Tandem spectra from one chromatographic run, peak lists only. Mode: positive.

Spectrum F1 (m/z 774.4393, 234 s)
{229.155, 0.14},{300.154, 0.13},{462.259, 0.16},{463.262, 0.11},{464.270, 0.10},{480.274, 1.00}
{481.277, 0.49},{482.280, 0.17},{484.303, 0.15},{496.277, 0.10},{498.289, 0.37},{499.288, 0.26}
{516.299, 0.10},{655.362, 0.10}

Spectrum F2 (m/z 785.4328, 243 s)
{215.142, 0.15},{462.271, 0.30},{463.277, 0.26},{480.277, 1.00},{481.286, 0.57},{496.275, 0.21}
{498.291, 0.27},{514.283, 0.24},{516.299, 0.19},{525.198, 0.15},{538.278, 0.39},{539.285, 0.19}
{540.278, 0.15},{782.366, 0.16}

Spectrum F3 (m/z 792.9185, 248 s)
{126.026, 0.16},{462.264, 0.33},{474.272, 0.13},{478.257, 0.16},{480.277, 1.00},{480.333, 0.21}
{481.282, 0.17},{496.275, 0.14},{498.285, 0.21},{516.293, 0.25},{538.280, 0.29},{539.285, 0.16}
{554.276, 0.31},{603.323, 0.14}

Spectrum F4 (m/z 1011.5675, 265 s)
{201.132, 0.13},{295.123, 0.14},{462.261, 0.32},{464.283, 0.26},{478.261, 0.16},{480.277, 1.00}
{482.305, 0.10},{496.273, 0.81},{496.381, 0.11},{497.275, 0.47},{498.287, 0.67},{499.292, 0.27}
{886.539, 0.09},{1011.556, 0.09}

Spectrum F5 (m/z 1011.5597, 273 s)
{126.023, 0.10},{208.062, 0.10},{460.247, 0.19},{462.269, 0.20},{464.283, 0.10},{478.256, 0.27}
{479.291, 0.10},{480.276, 0.29},{496.272, 1.00},{497.272, 0.33},{498.282, 0.45},{499.284, 0.16}
{514.286, 0.12},{886.560, 0.12}

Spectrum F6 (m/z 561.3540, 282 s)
{143.125, 0.16},{157.103, 0.16},{227.143, 0.23},{227.174, 0.19},{241.202, 0.16},{328.175, 0.18}
{337.250, 0.32},{338.253, 0.35},{462.266, 1.00},{463.270, 0.37},{464.281, 0.19},{480.270, 0.19}
{498.765, 0.18},{559.232, 0.16}

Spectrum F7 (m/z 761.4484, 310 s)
{464.284, 0.87},{465.288, 0.24},{466.278, 0.19},{482.293, 0.48},{483.302, 0.27},{488.270, 0.11}
{500.302, 0.21},{501.299, 0.09},{504.271, 0.17},{505.278, 0.20},{522.287, 1.00},{523.290, 0.22}
{524.300, 0.11},{538.241, 0.12}

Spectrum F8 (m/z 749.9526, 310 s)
{165.101, 0.05},{361.881, 0.04},{464.281, 1.00},{465.287, 0.30},{466.285, 0.08},{467.283, 0.04}
{482.291, 0.26},{482.415, 0.04},{483.296, 0.13},{484.296, 0.07},{500.305, 0.08},{502.303, 0.04}
{591.198, 0.04},{598.343, 0.05}

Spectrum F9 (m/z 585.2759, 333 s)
{108.090, 0.13},{111.049, 0.14},{140.072, 0.12},{277.150, 0.14},{297.129, 0.16},{371.273, 0.12}
{404.228, 0.13},{405.884, 0.15},{487.305, 0.14},{493.210, 0.13},{505.325, 0.17},{513.276, 0.14}
{583.253, 0.22},{585.276, 1.00}

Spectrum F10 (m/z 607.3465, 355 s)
{84.088, 0.14},{131.042, 0.15},{287.143, 0.13},{288.188, 0.15},{297.224, 0.20},{317.026, 0.12}
{367.293, 0.26},{377.286, 0.17},{395.289, 0.72},{396.297, 0.18},{411.180, 0.13},{413.301, 0.32}
{431.313, 1.00},{432.317, 0.41}

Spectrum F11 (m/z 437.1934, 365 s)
{107.981, 0.14},{123.124, 0.13},{134.073, 0.13},{152.992, 0.12},{165.090, 0.11},{167.122, 0.13}
{208.128, 0.13},{245.051, 0.12},{277.160, 0.12},{312.898, 0.11},{319.032, 0.12},{341.095, 0.12}
{344.248, 0.12},{437.189, 1.00}

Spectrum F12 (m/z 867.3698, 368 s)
{169.135, 0.11},{203.104, 0.11},{210.106, 0.10},{246.890, 0.11},{339.298, 0.10},{434.783, 0.10}
{437.196, 0.20},{453.165, 1.00},{453.249, 0.10},{454.172, 0.37},{455.164, 0.11},{579.103, 0.11}
{595.021, 0.10},{864.437, 0.14}

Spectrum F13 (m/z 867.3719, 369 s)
{169.098, 0.06},{175.096, 0.07},{341.204, 0.06},{437.189, 0.12},{453.167, 1.00},{453.241, 0.08}
{454.172, 0.17},{455.171, 0.09},{456.168, 0.10},{469.030, 0.06},{570.306, 0.06},{602.209, 0.06}
{707.355, 0.07},{791.586, 0.07}

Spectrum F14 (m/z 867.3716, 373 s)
{132.105, 0.05},{149.135, 0.06},{185.131, 0.05},{395.211, 0.06},{437.193, 0.25},{438.251, 0.06}
{439.205, 0.06},{451.259, 0.05},{453.167, 1.00},{453.241, 0.07},{454.172, 0.24},{455.168, 0.24}
{564.955, 0.06},{665.120, 0.06}

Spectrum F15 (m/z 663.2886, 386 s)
{81.078, 0.08},{98.989, 0.09},{133.107, 0.06},{155.010, 0.12},{194.200, 0.07},{229.045, 0.12}
{252.102, 0.06},{263.238, 0.12},{337.273, 1.00},{338.279, 0.22},{374.039, 0.06},{402.060, 0.06}
{437.196, 0.08},{443.090, 0.06}

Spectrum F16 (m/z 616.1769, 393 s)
{99.053, 0.08},{124.942, 0.07},{298.099, 0.07},{349.186, 0.07},{351.188, 0.07},{379.292, 0.07}
{385.343, 0.07},{473.196, 0.12},{557.159, 0.29},{557.276, 0.08},{558.148, 0.09},{614.171, 0.12}
{614.438, 0.07},{616.178, 1.00}

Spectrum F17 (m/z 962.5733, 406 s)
{142.029, 0.05},{313.274, 0.26},{314.278, 0.09},{315.278, 0.03},{378.780, 0.03},{393.241, 0.03}
{405.076, 0.03},{436.281, 0.26},{437.285, 0.09},{438.279, 0.03},{454.293, 1.00},{455.297, 0.25}
{456.293, 0.06},{498.260, 0.04}

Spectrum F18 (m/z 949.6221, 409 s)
{104.111, 0.07},{168.110, 0.03},{184.072, 0.06},{185.085, 0.03},{229.197, 0.03},{441.197, 0.03}
{459.292, 0.03},{494.685, 0.03},{496.340, 1.00},{497.247, 0.03},{497.341, 0.30},{498.341, 0.11}
{518.321, 0.07},{546.362, 0.03}

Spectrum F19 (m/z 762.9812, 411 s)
{104.112, 0.28},{105.107, 0.09},{364.240, 0.08},{459.244, 0.09},{474.311, 0.10},{480.318, 0.09}
{496.338, 0.14},{518.323, 1.00},{519.325, 0.13},{544.344, 0.08},{582.309, 0.08},{582.870, 0.08}
{721.340, 0.08},{762.987, 0.08}

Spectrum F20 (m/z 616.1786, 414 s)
{97.035, 0.17},{97.071, 0.12},{104.112, 0.39},{146.980, 0.13},{292.195, 0.13},{321.247, 0.20}
{349.236, 0.12},{459.247, 0.31},{460.249, 0.20},{475.220, 0.18},{518.315, 0.28},{557.165, 0.45}
{558.204, 0.18},{616.177, 1.00}

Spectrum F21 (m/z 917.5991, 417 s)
{104.114, 0.14},{155.015, 0.07},{339.290, 0.37},{340.291, 0.18},{438.297, 0.40},{439.305, 0.12}
{440.305, 0.08},{462.294, 0.27},{480.306, 1.00},{481.315, 0.31},{482.305, 0.07},{482.313, 0.12}
{482.352, 0.15},{544.335, 0.22}

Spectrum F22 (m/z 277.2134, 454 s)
{119.089, 0.06},{121.033, 0.22},{130.075, 0.07},{149.026, 1.00},{150.027, 0.06},{151.102, 0.06}
{153.068, 0.06},{155.064, 0.07},{156.044, 0.06},{160.079, 0.08},{164.124, 0.06},{167.040, 0.06}
{191.085, 0.11},{219.106, 0.07}

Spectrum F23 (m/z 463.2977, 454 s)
{73.924, 0.14},{91.058, 0.11},{124.059, 0.12},{137.099, 0.13},{139.846, 0.13},{140.069, 0.17}
{155.015, 0.21},{184.070, 0.17},{186.084, 0.12},{243.113, 0.11},{327.049, 0.13},{337.270, 0.16}
{343.286, 0.12},{463.302, 1.00}

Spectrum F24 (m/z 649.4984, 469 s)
{203.052, 0.09},{315.163, 0.09},{319.225, 0.21},{321.200, 0.11},{321.239, 1.00},{321.330, 0.09}
{322.243, 0.25},{333.255, 0.09},{350.268, 0.20},{351.256, 0.28},{357.248, 0.09},{469.359, 0.11}
{470.364, 0.10},{547.404, 0.11}

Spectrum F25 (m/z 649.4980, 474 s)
{121.060, 0.06},{164.932, 0.06},{184.091, 0.07},{215.073, 0.06},{220.754, 0.06},{319.219, 0.10}
{320.230, 0.14},{321.238, 1.00},{322.241, 0.21},{323.221, 0.07},{349.230, 0.11},{350.265, 0.13}
{351.251, 0.20},{407.163, 0.06}

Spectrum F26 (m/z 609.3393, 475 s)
{104.110, 0.08},{145.034, 0.08},{165.096, 0.09},{189.055, 0.08},{206.094, 0.10},{267.292, 0.08}
{301.168, 0.07},{307.182, 0.08},{330.210, 0.08},{339.159, 0.12},{381.202, 0.08},{549.299, 0.08}
{607.317, 0.09},{609.337, 1.00}

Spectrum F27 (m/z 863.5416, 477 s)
{161.014, 0.07},{164.935, 0.19},{180.944, 0.07},{256.063, 0.06},{275.795, 0.07},{343.225, 0.08}
{425.264, 0.12},{443.263, 0.08},{443.309, 0.06},{458.236, 0.07},{461.263, 1.00},{461.366, 0.07}
{462.265, 0.34},{479.237, 0.06}

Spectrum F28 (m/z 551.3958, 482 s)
{112.032, 0.17},{197.125, 0.23},{198.075, 0.16},{206.122, 0.26},{216.136, 0.13},{243.140, 0.30}
{244.148, 0.14},{248.772, 0.15},{264.242, 0.13},{337.209, 0.31},{374.257, 1.00},{374.764, 0.55}
{375.267, 0.25},{473.333, 0.12}

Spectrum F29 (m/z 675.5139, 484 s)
{184.072, 0.08},{196.135, 0.12},{224.020, 0.08},{319.221, 0.24},{319.309, 0.09},{321.240, 1.00}
{322.244, 0.22},{322.276, 0.10},{323.220, 0.10},{359.234, 0.08},{377.263, 0.32},{378.266, 0.16}
{379.263, 0.14},{401.262, 0.11}

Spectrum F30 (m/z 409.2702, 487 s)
{50.943, 0.14},{79.058, 0.14},{91.058, 0.13},{95.091, 0.12},{113.003, 1.00},{119.092, 0.13}
{124.143, 0.11},{149.086, 0.12},{161.130, 0.12},{169.028, 0.32},{184.076, 0.11},{243.014, 0.12}
{269.091, 0.12},{312.192, 0.12}

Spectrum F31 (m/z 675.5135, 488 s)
{184.078, 0.05},{218.221, 0.06},{307.346, 0.05},{317.199, 0.07},{317.256, 0.06},{319.217, 0.10}
{319.256, 0.07},{320.269, 0.05},{321.240, 1.00},{322.243, 0.22},{323.150, 0.05},{323.189, 0.05}
{377.264, 0.54},{378.270, 0.15}

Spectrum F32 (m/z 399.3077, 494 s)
{74.068, 0.16},{145.113, 0.13},{185.064, 0.11},{186.147, 0.15},{242.135, 0.12},{248.145, 0.13}
{248.167, 0.12},{287.203, 0.14},{296.337, 0.12},{307.315, 0.12},{311.301, 0.11},{341.106, 0.14}
{363.103, 0.16},{399.309, 1.00}

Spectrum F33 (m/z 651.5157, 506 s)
{164.928, 0.15},{314.988, 0.09},{319.264, 0.11},{321.240, 1.00},{322.247, 0.34},{323.224, 0.13}
{323.253, 0.19},{333.179, 0.10},{350.224, 0.10},{351.248, 0.31},{353.267, 0.34},{354.263, 0.17}
{391.352, 0.10},{649.379, 0.10}

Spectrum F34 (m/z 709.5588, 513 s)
{205.111, 0.04},{209.079, 0.04},{219.171, 0.05},{305.241, 0.06},{349.231, 0.06},{349.272, 0.05}
{350.266, 0.12},{351.149, 0.06},{351.250, 0.43},{352.258, 0.12},{353.267, 0.76},{354.268, 0.25}
{379.281, 1.00},{380.283, 0.20}

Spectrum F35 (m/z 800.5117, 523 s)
{123.080, 0.17},{126.026, 0.17},{184.074, 1.00},{185.082, 0.32},{195.126, 0.19},{295.236, 0.17}
{311.132, 0.25},{321.255, 0.17},{361.290, 0.18},{444.285, 0.18},{462.270, 0.44},{480.279, 0.55}
{485.217, 0.20},{497.283, 0.21}

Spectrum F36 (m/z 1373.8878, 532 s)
{176.129, 0.07},{186.095, 0.06},{204.088, 0.31},{365.147, 0.06},{366.139, 1.00},{366.908, 0.06}
{367.147, 0.25},{368.143, 0.10},{377.276, 0.07},{511.261, 0.06},{666.643, 0.06},{684.728, 0.06}
{685.640, 0.08},{857.572, 0.06}

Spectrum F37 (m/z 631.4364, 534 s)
{105.078, 0.14},{119.082, 0.15},{168.869, 0.18},{222.883, 0.13},{231.070, 0.12},{283.259, 0.21}
{289.086, 0.14},{293.163, 0.14},{303.141, 0.14},{358.357, 0.13},{363.285, 0.13},{367.270, 0.13}
{412.216, 0.13},{631.438, 1.00}

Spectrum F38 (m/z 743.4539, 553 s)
{124.126, 0.08},{133.105, 0.08},{184.074, 0.19},{184.097, 0.09},{337.274, 0.09},{383.221, 1.00}
{384.225, 0.32},{385.224, 0.09},{386.229, 0.08},{387.276, 0.10},{603.535, 0.45},{604.538, 0.28}
{605.543, 0.11},{605.649, 0.08}

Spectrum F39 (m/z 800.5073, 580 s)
{148.007, 0.64},{184.074, 1.00},{197.083, 0.22},{395.257, 0.19},{480.277, 0.18},{484.250, 0.41}
{502.261, 0.71},{503.262, 0.27},{520.267, 0.63},{521.268, 0.31},{523.264, 0.22},{537.383, 0.20}
{538.279, 0.18},{800.507, 0.68}

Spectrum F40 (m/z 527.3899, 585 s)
{83.094, 0.12},{104.119, 0.12},{151.073, 0.11},{171.116, 0.11},{197.081, 0.10},{198.100, 0.12}
{220.893, 0.11},{237.233, 0.11},{240.280, 0.11},{281.152, 0.14},{308.163, 0.11},{485.372, 0.11}
{507.413, 0.11},{527.390, 1.00}

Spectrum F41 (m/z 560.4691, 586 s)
{123.120, 0.79},{143.033, 0.78},{211.099, 0.76},{238.070, 0.69},{251.743, 0.71},{318.206, 0.81}
{367.329, 0.78},{407.272, 0.70},{446.246, 0.79},{481.717, 0.67},{517.386, 0.69},{527.402, 0.83}
{557.380, 0.85},{558.455, 1.00}

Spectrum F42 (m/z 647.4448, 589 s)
{132.104, 0.25},{133.101, 0.27},{221.230, 0.17},{262.143, 0.25},{280.151, 0.20},{295.140, 0.16}
{441.286, 0.17},{537.387, 0.24},{584.411, 0.18},{586.404, 0.44},{587.409, 0.21},{645.444, 0.17}
{645.513, 0.20},{647.439, 1.00}

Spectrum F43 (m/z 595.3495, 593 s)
{80.952, 0.22},{109.105, 0.22},{137.134, 0.20},{172.097, 0.17},{259.052, 0.17},{282.284, 0.21}
{424.306, 0.18},{514.880, 0.16},{537.395, 1.00},{538.394, 0.33},{539.511, 0.19},{592.453, 0.19}
{593.363, 0.22},{593.665, 0.16}

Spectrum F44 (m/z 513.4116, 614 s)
{80.952, 0.06},{92.080, 0.05},{122.035, 0.06},{140.039, 0.06},{150.134, 0.07},{179.067, 0.06}
{204.096, 0.08},{205.131, 0.06},{255.120, 0.06},{287.076, 0.05},{328.198, 0.06},{393.916, 0.06}
{471.346, 0.06},{513.412, 1.00}

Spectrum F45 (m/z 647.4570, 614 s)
{147.122, 0.18},{239.095, 0.14},{247.848, 0.14},{264.270, 0.71},{282.287, 0.14},{291.122, 0.22}
{347.185, 0.18},{366.144, 0.15},{430.335, 0.15},{494.320, 0.14},{632.642, 0.19},{645.442, 0.16}
{645.533, 0.16},{647.460, 1.00}

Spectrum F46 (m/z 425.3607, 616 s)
{85.108, 0.09},{107.093, 0.10},{123.120, 0.09},{125.082, 0.10},{131.086, 0.10},{135.122, 0.10}
{137.128, 0.10},{189.011, 0.11},{239.086, 0.21},{323.308, 0.09},{357.268, 0.10},{391.359, 0.10}
{423.244, 0.13},{425.362, 1.00}

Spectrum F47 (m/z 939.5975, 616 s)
{368.193, 0.06},{388.083, 0.08},{416.181, 0.08},{472.244, 0.06},{473.235, 0.10},{527.287, 0.06}
{581.234, 0.09},{584.360, 0.06},{589.460, 0.07},{637.292, 0.07},{638.308, 0.06},{732.554, 0.10}
{750.430, 0.10},{939.596, 1.00}

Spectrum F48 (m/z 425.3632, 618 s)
{149.099, 0.14},{159.116, 0.22},{177.136, 0.13},{195.102, 0.12},{205.203, 0.13},{239.167, 0.13}
{301.135, 0.13},{303.263, 0.12},{337.194, 0.13},{361.206, 0.12},{377.189, 0.13},{388.347, 0.14}
{423.276, 0.14},{425.361, 1.00}

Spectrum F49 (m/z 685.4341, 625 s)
{137.058, 0.04},{166.098, 0.04},{216.931, 0.04},{246.010, 0.04},{261.110, 0.05},{308.148, 0.16}
{377.079, 0.05},{409.271, 0.05},{457.347, 0.04},{471.311, 0.05},{483.371, 0.05},{576.366, 0.04}
{683.425, 0.07},{685.434, 1.00}

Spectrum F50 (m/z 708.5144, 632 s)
{122.073, 0.07},{184.078, 0.06},{439.208, 0.07},{495.266, 0.40},{496.268, 0.18},{551.329, 0.84}
{552.336, 0.28},{553.332, 0.10},{554.323, 0.08},{607.393, 1.00},{608.394, 0.35},{663.454, 0.90}
{664.457, 0.34},{665.458, 0.15}

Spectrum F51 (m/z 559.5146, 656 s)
{124.946, 0.12},{194.116, 0.12},{231.097, 0.12},{261.222, 0.15},{286.836, 0.12},{479.401, 0.13}
{513.423, 0.12},{513.513, 0.12},{516.342, 0.12},{517.417, 0.12},{556.420, 0.12},{556.532, 0.12}
{557.473, 0.12},{559.512, 1.00}

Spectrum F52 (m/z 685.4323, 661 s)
{95.089, 0.12},{183.218, 0.15},{184.901, 0.14},{273.186, 0.16},{300.123, 0.12},{329.177, 0.12}
{371.234, 0.18},{401.255, 0.16},{415.187, 0.12},{426.335, 0.13},{469.361, 0.16},{477.106, 0.13}
{497.275, 0.16},{685.435, 1.00}

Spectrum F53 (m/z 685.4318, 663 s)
{115.081, 0.14},{118.097, 0.12},{119.049, 0.12},{149.100, 0.12},{157.991, 0.11},{177.121, 0.12}
{207.025, 0.13},{214.054, 0.11},{266.988, 0.12},{309.254, 0.12},{331.177, 0.11},{347.971, 0.11}
{517.268, 0.13},{685.431, 1.00}

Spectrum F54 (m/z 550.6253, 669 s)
{79.060, 0.13},{81.072, 0.11},{118.978, 0.11},{177.053, 0.11},{181.084, 0.11},{189.164, 0.11}
{254.281, 0.16},{282.313, 0.30},{313.179, 0.79},{314.189, 0.19},{325.053, 0.13},{501.421, 0.12}
{501.479, 0.12},{550.625, 1.00}

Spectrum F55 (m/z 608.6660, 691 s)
{220.999, 0.19},{255.240, 0.21},{259.152, 0.21},{268.299, 0.26},{273.077, 0.21},{282.318, 1.00}
{283.319, 0.27},{290.985, 0.24},{343.219, 0.24},{398.417, 0.26},{520.577, 0.23},{538.602, 0.25}
{606.687, 0.30},{608.659, 0.35}

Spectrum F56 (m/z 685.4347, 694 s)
{159.128, 0.12},{247.085, 0.12},{283.266, 0.12},{301.137, 0.10},{377.999, 0.11},{411.757, 0.10}
{428.177, 0.11},{485.231, 0.10},{495.270, 0.20},{580.531, 0.10},{629.523, 0.12},{682.862, 0.10}
{683.424, 0.16},{685.434, 1.00}

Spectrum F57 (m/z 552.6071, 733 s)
{120.995, 0.16},{217.046, 0.16},{244.107, 0.19},{254.286, 0.63},{281.106, 0.15},{282.313, 0.45}
{385.101, 0.15},{441.379, 0.22},{464.515, 0.24},{465.560, 0.15},{482.531, 0.22},{491.509, 0.19}
{550.470, 0.16},{550.629, 1.00}

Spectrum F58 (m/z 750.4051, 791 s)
{80.095, 0.09},{87.053, 0.10},{133.088, 0.16},{184.071, 0.17},{216.923, 0.24},{226.949, 0.12}
{365.105, 0.10},{394.879, 0.10},{402.231, 0.10},{709.378, 1.00},{710.380, 0.42},{711.375, 0.66}
{712.380, 0.23},{750.406, 0.11}

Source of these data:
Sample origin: Mus musculus
Instrument: maXis
Sample: method: extraction ethanol-water (9:1); C18 positive ESI; health: healthy; sex: female; genotype: germ free; extract: ethanol-water (9:1)
Title: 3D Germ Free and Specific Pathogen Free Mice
